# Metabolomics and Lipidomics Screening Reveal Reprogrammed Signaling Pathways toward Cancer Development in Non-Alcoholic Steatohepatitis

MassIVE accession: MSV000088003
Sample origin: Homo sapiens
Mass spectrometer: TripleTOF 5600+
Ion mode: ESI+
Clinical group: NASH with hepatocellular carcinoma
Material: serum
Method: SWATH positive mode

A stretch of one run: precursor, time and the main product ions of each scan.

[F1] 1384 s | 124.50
strong (>30%): 122.096 120.079 109.010 108.079 106.064 93.057 77.037 73.064 72.080 65.039 60.045 59.047
medium (5-30%): 121.089 121.027 115.050 110.061 110.010 109.076 107.073 103.053 102.088 100.074 94.053 92.049 91.054 89.057 80.048 79.049 78.033 67.046 66.044 58.066 55.055 53.039 51.023

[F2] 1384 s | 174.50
strong (>30%): 158.154
medium (5-30%): 172.099 170.097 169.082 159.156 158.098 156.085 152.142 149.024 137.103 135.111 121.031 102.091 93.062 57.069
weak (<5%): 172.166 171.096 164.138 164.109 159.092 157.083 151.116 147.082 144.068 132.082 130.064 119.084 118.067 117.059 115.056 107.082 95.084 89.060 73.063 59.049 55.054

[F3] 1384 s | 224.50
strong (>30%): 221.145 207.173 205.156 197.190 189.166 149.024 119.085 109.100 95.086 93.069 91.055 81.071 67.054
medium (5-30%): 220.187 219.175 217.159 204.145 187.154 179.181 163.146 163.117 161.132 158.031 151.108 149.131 145.103 135.113 133.099 123.118 121.099 121.064 107.084 105.069 79.055 69.068 55.053

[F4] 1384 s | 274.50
strong (>30%): 149.024
medium (5-30%): 270.280 263.236 261.222 251.204 245.227 205.087 197.188 189.160 150.027 147.116 135.118 133.100 123.117 95.083 81.069 69.069 67.054 57.069
weak (<5%): 271.286 262.249 256.299 252.201 201.047 161.132 158.151 155.141 149.135 139.115 137.133 121.102 119.084 109.101 107.083 71.085 55.054

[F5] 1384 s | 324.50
strong (>30%): 319.242 317.256 315.273 314.265 313.254 307.250 303.231 291.228 282.246 281.247 245.188 181.125 133.098 131.088 123.117
medium (5-30%): 312.368 311.275 305.241 293.218 279.230 277.217 264.240 263.238 263.191 233.224 232.181 229.197 213.176 185.115 171.112 121.100 111.117 107.087 98.984 95.085 81.070

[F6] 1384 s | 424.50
strong (>30%): 421.335 419.317 418.338 417.367 416.354 415.357 413.334 407.317 405.373 404.356 403.357 401.322 383.299
medium (5-30%): 413.282 411.326 411.263 409.327 407.353 405.308 396.329 391.351 389.339 387.337 384.294 369.284 335.261 333.283 293.240 283.263 273.215 207.131 171.138 161.131 151.145 143.088 133.091

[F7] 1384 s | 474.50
strong (>30%): 469.397 468.387 467.378 466.403 465.366 464.400 463.373 462.374 460.395 459.389 457.372 449.366 445.385 445.118 443.377 441.377 439.357 433.364 432.361 431.354 415.356 413.338 367.363 309.284 251.204
medium (5-30%): 458.384 447.349 434.365 416.371 389.340 363.309 341.021 279.231 249.198 209.164 201.164

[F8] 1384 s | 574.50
strong (>30%): 567.455 563.423 560.464 559.469 559.379 557.450 557.370 550.446
medium (5-30%): 571.415 565.445 564.508 564.438 562.471 561.484 561.432 561.380 560.346 558.468 558.372 555.429 552.444 552.414 551.477 549.434 547.463 541.433 533.443 529.422 391.345 363.322 297.231 279.229 251.191 245.222

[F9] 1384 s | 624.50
strong (>30%): 613.433 612.177 611.378 611.185 610.181 608.438 605.402 602.371 357.066 355.068
medium (5-30%): 610.207 609.401 606.436 593.472 355.089 283.073 222.081

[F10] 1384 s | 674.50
strong (>30%): 664.456 663.435 607.388
medium (5-30%): 663.485 652.485 608.397 551.303 496.274 495.261 439.207 309.273
weak (<5%): 665.475

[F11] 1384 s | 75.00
strong (>30%): 60.043
medium (5-30%): 72.079 72.045 70.063 69.044 67.052 61.040 60.081 59.049 58.064 58.028 53.037 51.022
weak (<5%): 66.045 65.036 63.996 62.045 61.032 56.048 55.054

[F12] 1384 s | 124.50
strong (>30%): 122.096 120.079 114.093 109.076 109.009 108.079 107.071 106.064 94.065 93.055 92.051 79.054 77.037 73.064 72.082 65.037 60.043 55.053
medium (5-30%): 121.088 121.023 118.064 117.066 110.060 105.055 104.047 103.055 100.076 91.055 81.069 80.049 78.034 68.979 67.050 66.040 59.049 51.022

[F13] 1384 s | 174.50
strong (>30%): 158.154
medium (5-30%): 172.101 171.099 170.097 169.080 163.130 159.159 158.096 156.080 152.144 150.033 149.117 149.024 135.106 130.070 107.078 102.093 93.063 81.070 73.066 57.070
weak (<5%): 167.101 165.135 165.088 159.098 157.086 147.100 143.077 141.094 137.133 131.064 128.060 117.091 77.039 67.056 55.055

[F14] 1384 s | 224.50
strong (>30%): 221.150 220.186 217.111 208.177 207.171 205.157 197.187 189.161 177.126 163.145 149.024 135.116 121.101 119.086 109.100 95.085 81.069 67.054
medium (5-30%): 222.198 213.140 212.112 210.118 206.166 193.158 191.180 190.167 187.148 181.122 165.161 147.119 141.000 133.100 123.115 93.067 79.055 55.053

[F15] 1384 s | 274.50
strong (>30%): 149.024
medium (5-30%): 270.281 263.237 251.202 225.187 207.177 205.089 197.194 150.029 95.086 81.071 67.054
weak (<5%): 271.279 257.069 256.300 245.228 243.214 219.208 201.049 191.150 189.164 183.143 161.133 149.131 147.118 137.138 135.118 133.100 125.097 123.118 121.104 121.026 109.103 97.102 83.084 57.071

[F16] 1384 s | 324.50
strong (>30%): 322.249 321.200 319.239 317.249 315.263 313.291 312.203 311.280 308.243 305.293 300.254 294.248 293.216 291.252 285.184 282.246 281.247 279.213 277.215 276.213 265.205 264.232 263.196 261.215 255.113 249.193 221.154 217.190 197.932 193.127 149.138 147.078 133.098 121.100 119.082 109.098

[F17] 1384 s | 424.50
strong (>30%): 420.337 419.320 417.339 415.343 413.344 407.325 405.373 403.363 402.353 401.340
medium (5-30%): 421.333 418.384 414.019 411.306 411.275 409.334 408.342 406.381 405.295 391.353 389.375 389.336 385.345 385.306 384.284 383.276 370.279 337.229 319.178 305.250 299.247 265.225 257.087 217.207 185.134 147.080

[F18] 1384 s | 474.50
strong (>30%): 471.430 468.392 467.378 465.369 463.392 461.386 460.373 459.384 458.367 457.378 445.128 441.379 433.369 424.373 415.353 393.345 373.298 279.241 255.199
medium (5-30%): 469.404 462.375 446.124 443.393 431.372 429.087 404.355 343.037 341.014 329.248 313.277 285.268 253.204 235.206 227.183 175.111 147.065

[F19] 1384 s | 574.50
strong (>30%): 561.486 560.465 559.470 559.379 558.449 557.458 557.364 550.439 523.457
medium (5-30%): 569.458 567.469 567.427 566.469 563.428 561.358 558.381 558.094 555.437 555.322 553.426 551.467 551.413 551.366 550.637 549.430 542.445 465.342 429.374 425.334 317.270 303.202 287.236 279.232 263.186 185.124 147.070

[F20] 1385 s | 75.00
strong (>30%): 60.043
medium (5-30%): 73.062 72.079 70.066 69.044 61.038 59.053 53.038
weak (<5%): 72.041 67.041 62.039 58.064 58.029 55.053 53.003 51.021 50.019

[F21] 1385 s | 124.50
strong (>30%): 122.095 121.087 109.076 109.011 108.078 107.074 106.065 93.058 91.054 79.054 77.039 72.081 65.039 60.045 59.050
medium (5-30%): 121.030 120.079 118.075 115.054 114.091 111.091 110.064 100.075 94.064 92.050 81.071 80.050 73.065 71.070 70.067 67.041 58.065 55.055 53.039 51.024

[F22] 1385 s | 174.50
strong (>30%): 158.155
medium (5-30%): 172.106 170.097 159.158 158.102 156.082 152.143 149.026 135.105 133.101 102.092 93.063 91.056 57.070
weak (<5%): 164.143 163.042 162.130 161.106 154.124 151.124 150.030 136.103 131.087 130.068 123.066 122.083 121.096 118.076 107.082 95.088 92.056 89.058 79.057 73.065 69.071 67.053

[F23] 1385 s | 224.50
strong (>30%): 219.166 207.171 205.156 203.142 197.189 189.162 163.146 161.131 149.021 133.098 121.098 119.082 95.084 81.070 67.053
medium (5-30%): 209.161 208.176 204.098 193.169 179.177 165.162 149.094 147.114 145.099 135.115 131.084 123.116 117.069 109.100 107.083 105.070 93.070 79.053 69.068 57.067 55.053

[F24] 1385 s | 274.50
strong (>30%): 149.022
medium (5-30%): 270.276 263.234 256.298 251.197 245.223 225.183 207.172 205.084 189.163 150.026 149.133 137.130 135.115 133.100 123.116 109.100 95.084 81.070 67.053 57.070
weak (<5%): 271.283 253.252 219.210 209.154 161.132 155.141 151.111 149.095 147.116 121.098 119.083 93.068 79.055 71.084 69.068

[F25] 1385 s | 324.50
strong (>30%): 321.247 313.279 311.280 309.272 304.235 297.228 295.218 293.275 291.213 287.279 281.248 279.232 119.086
medium (5-30%): 314.277 312.255 307.242 282.247 277.208 264.248 263.198 231.175 185.083 179.144 175.148 165.159 163.152 161.137 153.069 151.095 149.130 147.079 145.098 133.099 121.101 109.099 81.069

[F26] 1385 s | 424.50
strong (>30%): 421.333 419.347 415.360 413.338 407.319 405.367 403.357 383.296
medium (5-30%): 420.322 419.312 418.368 416.371 414.331 411.332 411.278 406.306 401.334 395.285 389.353 387.274 385.307 384.306 369.273 365.303 359.370 359.295 359.242 355.275 341.012 331.265 261.256 241.191 201.156 171.135 145.099 119.083

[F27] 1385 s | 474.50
strong (>30%): 469.391 467.373 463.350 461.381 459.374 457.369 453.356 449.364 445.392 441.373 439.357 434.381 433.381 431.357 417.379 415.334 269.202 221.087
medium (5-30%): 466.360 463.404 458.381 447.120 432.407 421.351 413.333 391.370 357.296 346.267 345.260 341.258 295.124 271.206 251.211 181.100 147.072 119.079

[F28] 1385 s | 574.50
strong (>30%): 571.454 565.435 564.429 563.465 563.412 559.465 559.368 558.453 558.363 557.457 557.377 551.475 550.440 549.471 279.240
medium (5-30%): 572.427 568.451 566.479 563.257 562.506 561.497 561.415 561.375 560.493 560.362 556.447 555.430 552.453 547.436 543.458 542.415 539.433 511.412 281.248 187.155 165.129

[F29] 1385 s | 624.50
strong (>30%): 615.448 612.219 610.174 608.452 573.431
medium (5-30%): 622.411 618.471 617.470 611.181 610.441 605.417 601.465 599.472 593.479 591.477 559.489 356.069 355.072 295.226 161.138
weak (<5%): 309.278

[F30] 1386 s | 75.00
strong (>30%): 60.043 59.050
medium (5-30%): 73.057 72.080 72.043 70.065 69.041 61.040 58.027 55.054 53.037 51.022
weak (<5%): 67.055 65.039 61.025 56.046 52.033 50.014
